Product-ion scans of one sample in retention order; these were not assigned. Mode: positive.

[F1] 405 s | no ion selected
Peak m/z	Relative intensity
460.1	1000
612.6	1000

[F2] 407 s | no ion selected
Peak m/z	Relative intensity
434.3	1000
434.6	1000
435.0	1000
452.5	1000
434.5	500
435.5	500
451.5	500
612.2	500

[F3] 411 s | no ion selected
Peak m/z	Relative intensity
453.7	1000
409.4	400
440.2	400
454.0	400
409.0	200
411.8	200
486.2	200
512.5	200
515.4	200
532.6	200
749.2	200

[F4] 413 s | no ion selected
Peak m/z	Relative intensity
512.0	1000

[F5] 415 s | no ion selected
Peak m/z	Relative intensity
434.7	1000
435.0	1000
430.8	500
434.0	500
434.4	500
435.3	500
435.5	500
452.2	500
743.1	500

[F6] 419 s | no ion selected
Peak m/z	Relative intensity
453.9	1000
454.5	667
400.5	333
408.6	333
453.4	333
453.6	333
468.4	333
486.1	333
608.4	333
680.9	333

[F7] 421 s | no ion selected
Peak m/z	Relative intensity
450.2	1000
454.2	1000
660.0	1000

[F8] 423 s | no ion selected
Peak m/z	Relative intensity
435.3	1000
452.1	1000
434.4	500
452.3	500

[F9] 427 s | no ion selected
Peak m/z	Relative intensity
409.5	1000
453.7	1000
456.1	1000
453.9	500
454.1	500
455.4	500
496.6	500
511.0	500
513.9	500
554.1	500
604.1	500

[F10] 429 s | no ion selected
Peak m/z	Relative intensity
436.1	1000
569.2	1000
800.6	1000

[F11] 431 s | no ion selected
Peak m/z	Relative intensity
434.0	1000
434.4	1000
434.8	1000
435.0	1000
435.2	1000
436.1	1000
437.1	1000
451.6	1000
452.2	1000

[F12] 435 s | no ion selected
Peak m/z	Relative intensity
454.0	1000
514.3	1000
453.8	667
454.3	667
408.6	333
410.0	333
423.5	333
440.3	333
468.4	333

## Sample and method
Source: Mus musculus
MS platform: ABI Sciex 4000 QTrap
Material: cultured mouse embryonic fibroblasts
Method: reversed phase, PE detection
Run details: chromatography: Reversed phase; Aquity BEH C18 (150 × 1.0 mm, 1.7 μm)
Project: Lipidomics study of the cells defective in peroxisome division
